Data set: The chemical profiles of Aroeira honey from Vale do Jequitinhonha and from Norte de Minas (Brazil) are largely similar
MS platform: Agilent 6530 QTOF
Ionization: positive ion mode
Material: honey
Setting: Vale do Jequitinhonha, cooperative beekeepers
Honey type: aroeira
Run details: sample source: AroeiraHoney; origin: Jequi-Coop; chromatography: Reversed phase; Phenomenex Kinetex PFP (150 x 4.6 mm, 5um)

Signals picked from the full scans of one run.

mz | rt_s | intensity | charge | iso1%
245.100 | 508 | 1.2e3 | - | -
136.113 | 508 | 1.2e3 | - | -
303.138 | 508 | 1.8e3 | - | -
116.070 | 508 | 1.8e3 | - | -
461.156 | 508 | 1.5e3 | - | -
137.059 | 509 | 2.6e3 | - | -
362.160 | 509 | 1.4e3 | - | -
333.142 | 509 | 1.5e3 | - | -
167.034 | 509 | 1.3e3 | - | -
337.139 | 510 | 1.6e3 | - | -
134.893 | 510 | 1.4e3 | - | -
325.118 | 511 | 4.2e3 | 1 | 29
390.183 | 511 | 2.4e3 | - | -
211.088 | 511 | 2.3e3 | - | -
241.097 | 511 | 2.2e3 | - | -
170.996 | 511 | 1.1e3 | - | -
404.142 | 511 | 1.1e3 | - | -
123.116 | 511 | 1.1e3 | - | -
128.049 | 511 | 1.7e3 | - | -
342.155 | 511 | 1.6e3 | - | -
324.150 | 512 | 3.2e3 | - | -
214.086 | 512 | 1.7e3 | - | -
210.111 | 512 | 1.4e3 | - | -
116.933 | 512 | 1.3e3 | - | -
136.931 | 512 | 4.7e3 | - | -
169.075 | 512 | 4.4e3 | - | -
332.132 | 512 | 3.3e3 | - | -
135.080 | 512 | 2.3e3 | - | -
303.135 | 512 | 1.6e3 | - | -
171.091 | 512 | 1.1e3 | - | -
161.106 | 513 | 5.1e3 | - | -
479.166 | 513 | 3.6e3 | 1 | 29
265.022 | 513 | 1.9e3 | - | -
145.121 | 513 | 1.1e3 | - | -
158.087 | 514 | 1.3e3 | - | -
346.146 | 514 | 3.3e3 | - | -
116.057 | 514 | 2.3e3 | - | -
127.053 | 514 | 1.7e3 | - | -
294.994 | 514 | 1.7e3 | - | -
162.111 | 514 | 1.2e3 | - | -
469.118 | 514 | 1.2e3 | - | -
447.134 | 515 | 4.3e3 | 1 | 31
157.075 | 515 | 1.9e3 | - | -
265.028 | 515 | 1.4e3 | - | -
170.994 | 515 | 1.4e3 | - | -
387.152 | 515 | 1.3e3 | - | -
108.081 | 515 | 1.2e3 | - | -
158.082 | 515 | 1.2e3 | - | -
481.178 | 515 | 1.1e3 | - | -
227.079 | 515 | 4.7e3 | 1 | 19
375.156 | 515 | 3.0e3 | 1 | 30
275.049 | 515 | 2.1e3 | - | -
365.105 | 515 | 1.3e3 | - | -
357.112 | 515 | 1.1e3 | - | -
465.188 | 516 | 2.5e3 | 1 | 30
425.140 | 516 | 2.1e3 | - | -
347.086 | 516 | 1.3e3 | - | -
321.147 | 516 | 1.1e3 | - | -
465.183 | 516 | 2.7e3 | 1 | 28
103.054 | 516 | 1.8e3 | - | -
297.031 | 516 | 1.2e3 | - | -
133.064 | 517 | 1.4e3 | - | -
349.096 | 517 | 1.1e3 | - | -
319.126 | 517 | 1.7e3 | - | -
151.076 | 517 | 1.5e3 | - | -
273.183 | 517 | 1.1e3 | - | -
365.133 | 518 | 2.2e3 | - | -
130.159 | 518 | 1.6e3 | - | -
140.955 | 518 | 1.2e3 | - | -
151.110 | 518 | 1.2e3 | - | -
121.064 | 518 | 2.5e3 | - | -
149.057 | 518 | 2.0e3 | - | -
244.096 | 518 | 1.9e3 | - | -
348.128 | 518 | 1.5e3 | - | -
334.111 | 518 | 1.2e3 | - | -
431.181 | 519 | 1.2e3 | - | -
406.135 | 519 | 1.1e3 | - | -
138.966 | 519 | 1.1e3 | - | -
287.104 | 519 | 3.2e3 | - | -
405.165 | 520 | 4.8e3 | - | -
280.144 | 520 | 1.8e3 | - | -
293.149 | 520 | 1.5e3 | - | -
116.930 | 520 | 1.4e3 | - | -
320.148 | 520 | 1.2e3 | - | -
406.163 | 520 | 1.2e3 | - | -
267.119 | 521 | 1.5e3 | - | -
403.150 | 521 | 1.3e3 | - | -
152.980 | 521 | 1.3e3 | - | -
153.137 | 521 | 1.1e3 | - | -
283.107 | 522 | 2.2e3 | - | -
304.127 | 522 | 2.0e3 | - | -
244.941 | 522 | 1.8e3 | - | -
254.093 | 522 | 1.3e3 | - | -
351.155 | 522 | 1.3e3 | - | -
286.117 | 522 | 1.2e3 | - | -
275.146 | 522 | 4.6e3 | 1 | 19
256.108 | 522 | 2.6e3 | - | -
123.098 | 522 | 1.3e3 | - | -
136.111 | 522 | 1.1e3 | - | -
275.047 | 523 | 1.4e3 | - | -
186.148 | 523 | 1.3e3 | - | -
120.953 | 523 | 1.2e3 | - | -
122.968 | 523 | 1.2e3 | - | -
217.106 | 523 | 1.2e3 | - | -
109.073 | 523 | 1.1e3 | - | -
127.074 | 523 | 1.1e3 | - | -
241.094 | 523 | 1.1e3 | - | -
158.059 | 524 | 2.7e3 | - | -
272.112 | 524 | 1.4e3 | - | -
138.963 | 524 | 1.1e3 | - | -
245.098 | 524 | 1.1e3 | - | -
241.944 | 524 | 1.9e3 | - | -
198.079 | 524 | 1.7e3 | - | -
167.031 | 524 | 1.3e3 | - | -
116.931 | 524 | 1.3e3 | - | -
182.084 | 524 | 1.3e3 | - | -
166.958 | 524 | 1.2e3 | - | -
144.099 | 524 | 1.1e3 | - | -
128.143 | 524 | 1.1e3 | - | -
211.087 | 525 | 5.1e3 | - | -
271.108 | 525 | 4.3e3 | - | -
279.158 | 525 | 1.3e3 | - | -
155.154 | 526 | 3.1e3 | - | -
216.122 | 526 | 1.2e3 | - | -
170.996 | 526 | 1.2e3 | - | -
499.142 | 526 | 3.3e3 | 1 | 36
376.101 | 526 | 1.9e3 | - | -
319.131 | 526 | 1.8e3 | - | -
333.140 | 526 | 1.4e3 | - | -
355.071 | 526 | 1.1e3 | - | -
267.132 | 527 | 1.5e3 | - | -
126.967 | 527 | 1.2e3 | - | -
108.080 | 527 | 1.1e3 | - | -
329.168 | 527 | 1.7e3 | - | -
246.150 | 527 | 1.7e3 | - | -
263.138 | 527 | 1.5e3 | - | -
266.128 | 528 | 4.2e3 | - | -
347.124 | 528 | 4.1e3 | - | -
265.023 | 528 | 1.8e3 | - | -
209.114 | 528 | 3.4e3 | - | -
169.122 | 528 | 2.4e3 | - | -
151.110 | 528 | 2.1e3 | - | -
123.116 | 528 | 2.1e3 | - | -
381.143 | 528 | 2.0e3 | - | -
376.195 | 528 | 1.3e3 | - | -
422.226 | 528 | 1.1e3 | - | -
243.093 | 529 | 3.3e3 | - | -
279.064 | 529 | 1.6e3 | - | -
465.187 | 529 | 1.5e3 | - | -
273.119 | 529 | 1.4e3 | - | -
187.133 | 529 | 1.1e3 | - | -
483.203 | 529 | 2.0e3 | - | -
149.060 | 529 | 1.6e3 | - | -
384.154 | 529 | 1.4e3 | - | -
169.075 | 529 | 1.3e3 | - | -
211.148 | 529 | 1.2e3 | - | -
106.065 | 530 | 5.1e3 | - | -
329.171 | 530 | 2.9e3 | - | -
483.105 | 530 | 1.4e3 | - | -
245.077 | 530 | 1.2e3 | - | -
313.174 | 530 | 1.1e3 | - | -
109.099 | 530 | 3.8e3 | - | -
135.080 | 530 | 1.8e3 | - | -
204.072 | 530 | 1.6e3 | - | -
463.172 | 530 | 1.2e3 | - | -
411.161 | 530 | 1.2e3 | - | -
148.988 | 530 | 1.2e3 | - | -
118.980 | 531 | 5.0e3 | - | -
156.032 | 531 | 4.1e3 | - | -
345.148 | 531 | 2.8e3 | - | -
235.027 | 531 | 2.5e3 | - | -
223.001 | 531 | 2.4e3 | - | -
315.154 | 531 | 2.4e3 | - | -
407.138 | 531 | 2.1e3 | - | -
387.142 | 531 | 1.9e3 | - | -
629.186 | 531 | 1.4e3 | - | -
357.119 | 531 | 1.3e3 | - | -
356.081 | 531 | 1.3e3 | - | -
551.139 | 531 | 1.2e3 | - | -
399.126 | 531 | 1.1e3 | - | -
136.075 | 531 | 4.6e3 | - | -
629.092 | 531 | 4.1e3 | 1 | 38
254.951 | 531 | 3.4e3 | - | -
360.105 | 531 | 3.2e3 | - | -
105.040 | 531 | 3.0e3 | - | -
225.034 | 531 | 2.9e3 | - | -
393.298 | 531 | 2.8e3 | - | -
623.075 | 531 | 2.2e3 | 1 | 45
805.132 | 531 | 2.1e3 | 1 | 60
147.983 | 531 | 1.8e3 | - | -
119.048 | 531 | 1.7e3 | - | -
207.029 | 531 | 1.7e3 | - | -
538.141 | 531 | 1.6e3 | - | -
133.027 | 531 | 1.6e3 | - | -
143.045 | 531 | 1.5e3 | - | -
353.118 | 531 | 1.3e3 | - | -
347.083 | 531 | 1.3e3 | - | -
206.036 | 531 | 1.2e3 | - | -
425.052 | 532 | 5.5e3 | 1 | 25
159.041 | 532 | 5.5e3 | - | -
369.082 | 532 | 5.5e3 | 1 | 27
264.979 | 532 | 4.1e3 | - | -
300.979 | 532 | 3.5e3 | - | -
569.148 | 532 | 3.3e3 | 1 | 59
253.029 | 532 | 3.3e3 | - | -
401.073 | 532 | 2.3e3 | 1 | 33
162.038 | 532 | 2.1e3 | - | -
833.132 | 532 | 1.9e3 | 1 | 37
403.033 | 532 | 1.9e3 | - | -
107.049 | 532 | 1.9e3 | - | -
148.035 | 532 | 1.9e3 | - | -
192.995 | 532 | 1.8e3 | - | -
589.119 | 532 | 1.8e3 | - | -
681.222 | 532 | 1.8e3 | - | -
501.045 | 532 | 1.7e3 | - | -
549.107 | 532 | 1.6e3 | - | -
365.106 | 532 | 1.6e3 | - | -
225.992 | 532 | 1.4e3 | - | -
281.027 | 532 | 1.2e3 | - | -
398.174 | 532 | 1.2e3 | - | -
811.141 | 532 | 1.2e3 | - | -
243.005 | 532 | 1.1e3 | - | -
135.044 | 532 | 5.4e3 | - | -
403.071 | 532 | 5.1e3 | 1 | 29
431.068 | 532 | 4.2e3 | 1 | 21
583.134 | 532 | 3.0e3 | 1 | 34
414.270 | 532 | 3.0e3 | 1 | 24
449.075 | 532 | 2.7e3 | 1 | 30
321.095 | 532 | 2.5e3 | - | -
176.040 | 532 | 2.2e3 | - | -
102.506 | 532 | 2.0e3 | - | -
827.113 | 532 | 1.9e3 | - | -
535.236 | 532 | 1.8e3 | - | -
307.151 | 532 | 1.8e3 | - | -
136.050 | 532 | 1.8e3 | - | -
589.195 | 532 | 1.6e3 | - | -
341.079 | 532 | 1.5e3 | - | -
441.298 | 532 | 1.4e3 | - | -
353.303 | 532 | 1.4e3 | - | -
565.124 | 532 | 1.3e3 | - | -
363.081 | 532 | 1.3e3 | - | -
489.027 | 532 | 1.2e3 | - | -
241.095 | 533 | 2.1e3 | - | -
334.107 | 533 | 1.6e3 | - | -
414.166 | 533 | 1.4e3 | - | -
243.115 | 533 | 1.4e3 | - | -
255.112 | 533 | 1.3e3 | - | -
463.165 | 533 | 1.3e3 | - | -
210.984 | 533 | 1.3e3 | - | -
499.144 | 533 | 5.5e3 | - | -
238.978 | 533 | 2.6e3 | - | -
115.054 | 533 | 2.0e3 | - | -
256.947 | 533 | 1.4e3 | - | -
387.060 | 533 | 1.3e3 | - | -
389.167 | 533 | 1.2e3 | - | -
117.062 | 534 | 3.3e3 | - | -
287.109 | 534 | 3.1e3 | - | -
175.122 | 534 | 3.1e3 | - | -
195.091 | 534 | 2.4e3 | - | -
334.104 | 534 | 1.2e3 | - | -
429.171 | 534 | 1.2e3 | - | -
217.101 | 534 | 1.2e3 | - | -
145.119 | 534 | 1.1e3 | - | -
143.072 | 535 | 3.4e3 | - | -
170.070 | 535 | 1.7e3 | - | -
267.119 | 535 | 4.6e3 | 1 | 28
513.160 | 535 | 1.8e3 | - | -
121.030 | 535 | 1.7e3 | - | -
240.975 | 535 | 1.1e3 | - | -
225.001 | 535 | 1.1e3 | - | -
107.072 | 536 | 3.2e3 | - | -
116.069 | 536 | 1.9e3 | - | -
261.127 | 536 | 1.3e3 | - | -
299.102 | 536 | 5.0e3 | 1 | 23
123.081 | 536 | 1.6e3 | - | -
337.090 | 536 | 1.3e3 | - | -
135.078 | 536 | 1.1e3 | - | -
151.075 | 537 | 4.2e3 | - | -
133.063 | 537 | 3.0e3 | - | -
365.163 | 537 | 1.7e3 | - | -
281.102 | 537 | 1.4e3 | - | -
133.065 | 537 | 2.8e3 | - | -
105.070 | 537 | 2.3e3 | - | -
130.191 | 537 | 1.4e3 | - | -
281.098 | 537 | 1.3e3 | - | -
108.056 | 537 | 1.3e3 | - | -
118.041 | 537 | 1.2e3 | - | -
344.229 | 537 | 1.1e3 | - | -
450.240 | 537 | 1.1e3 | - | -
327.201 | 538 | 2.8e3 | - | -
118.064 | 538 | 5.3e3 | - | -
351.133 | 538 | 2.4e3 | 1 | 37
128.049 | 538 | 2.2e3 | - | -
243.021 | 538 | 1.4e3 | - | -
480.255 | 538 | 1.2e3 | - | -
152.982 | 538 | 1.2e3 | - | -
263.030 | 538 | 1.1e3 | - | -
117.057 | 539 | 4.0e3 | - | -
209.085 | 539 | 2.7e3 | - | -
409.153 | 539 | 2.4e3 | - | -
104.049 | 539 | 1.8e3 | - | -
111.010 | 539 | 1.6e3 | - | -
321.030 | 539 | 1.2e3 | - | -
265.074 | 539 | 1.1e3 | - | -
257.124 | 539 | 4.0e3 | - | -
195.156 | 539 | 2.9e3 | - | -
263.072 | 539 | 2.8e3 | - | -
597.294 | 539 | 2.0e3 | - | -
109.101 | 539 | 1.9e3 | - | -
247.093 | 539 | 1.8e3 | - | -
325.071 | 539 | 1.6e3 | - | -
279.044 | 539 | 1.4e3 | - | -
239.126 | 540 | 5.1e3 | - | -
107.084 | 540 | 4.0e3 | - | -
435.236 | 540 | 2.9e3 | - | -
461.242 | 540 | 2.3e3 | - | -
264.123 | 540 | 2.2e3 | - | -
243.092 | 540 | 1.5e3 | - | -
261.111 | 540 | 3.7e3 | - | -
218.118 | 540 | 3.0e3 | 1 | 22
221.117 | 540 | 2.5e3 | - | -
108.081 | 540 | 1.7e3 | - | -
127.006 | 540 | 1.7e3 | - | -
149.058 | 540 | 1.3e3 | - | -
259.115 | 540 | 1.1e3 | - | -
274.108 | 541 | 1.7e3 | - | -
331.127 | 541 | 1.5e3 | - | -
105.043 | 541 | 1.5e3 | - | -
271.086 | 541 | 1.2e3 | - | -
255.112 | 541 | 1.2e3 | - | -
137.096 | 541 | 1.1e3 | - | -
161.096 | 541 | 1.3e3 | - | -
363.162 | 542 | 3.3e3 | - | -
245.134 | 542 | 2.9e3 | - | -
285.162 | 543 | 3.2e3 | - | -
287.106 | 543 | 1.2e3 | - | -
138.964 | 543 | 1.2e3 | - | -
266.136 | 543 | 1.8e3 | - | -
349.098 | 543 | 1.3e3 | - | -
105.032 | 543 | 1.2e3 | - | -
161.059 | 543 | 1.2e3 | - | -
179.072 | 543 | 1.1e3 | - | -
121.051 | 544 | 5.6e3 | - | -
285.159 | 544 | 3.5e3 | - | -
134.893 | 544 | 1.1e3 | - | -
347.122 | 544 | 2.9e3 | 1 | 37
241.944 | 544 | 2.2e3 | - | -
329.114 | 544 | 1.2e3 | - | -
275.146 | 545 | 2.7e3 | - | -
284.105 | 545 | 2.6e3 | - | -
263.138 | 545 | 1.7e3 | - | -
276.159 | 545 | 3.5e3 | 1 | 24
195.091 | 545 | 3.2e3 | - | -
167.106 | 545 | 2.3e3 | - | -
267.119 | 546 | 3.0e3 | 1 | 23
195.092 | 546 | 2.2e3 | - | -
381.142 | 546 | 1.9e3 | - | -
173.107 | 546 | 1.5e3 | - | -
279.160 | 546 | 1.5e3 | - | -
329.172 | 546 | 1.3e3 | - | -
256.059 | 546 | 1.3e3 | - | -
217.106 | 546 | 1.1e3 | - | -
149.095 | 546 | 1.8e3 | - | -
249.109 | 546 | 1.4e3 | - | -
372.159 | 546 | 1.4e3 | - | -
361.139 | 546 | 1.3e3 | - | -
324.135 | 546 | 1.2e3 | - | -
357.116 | 547 | 1.1e3 | - | -
455.152 | 548 | 4.1e3 | 1 | 29
407.180 | 548 | 2.0e3 | - | -
359.130 | 548 | 1.4e3 | - | -
215.124 | 548 | 1.7e3 | - | -
223.094 | 549 | 2.3e3 | - | -
377.142 | 549 | 2.2e3 | - | -
309.126 | 549 | 1.8e3 | - | -
176.985 | 549 | 2.1e3 | - | -
371.179 | 549 | 2.1e3 | - | -
207.113 | 549 | 1.4e3 | - | -
537.293 | 549 | 1.1e3 | - | -
438.234 | 550 | 3.7e3 | - | -
379.151 | 550 | 2.4e3 | - | -
449.195 | 550 | 2.3e3 | - | -
119.085 | 550 | 2.1e3 | - | -
553.270 | 550 | 1.9e3 | - | -
245.096 | 550 | 1.8e3 | - | -
191.074 | 550 | 4.0e3 | 1 | 15
387.168 | 550 | 3.8e3 | - | -
243.088 | 550 | 2.3e3 | - | -
579.086 | 550 | 2.2e3 | - | -
221.103 | 550 | 2.1e3 | - | -
439.233 | 550 | 2.0e3 | - | -
111.010 | 550 | 1.9e3 | - | -
248.096 | 550 | 1.8e3 | - | -
430.203 | 550 | 1.5e3 | - | -
267.064 | 550 | 1.5e3 | - | -
287.111 | 550 | 1.4e3 | - | -
191.111 | 550 | 1.3e3 | - | -
195.077 | 550 | 1.2e3 | - | -
478.232 | 551 | 5.3e3 | 1 | 26
415.236 | 551 | 5.0e3 | 1 | 25
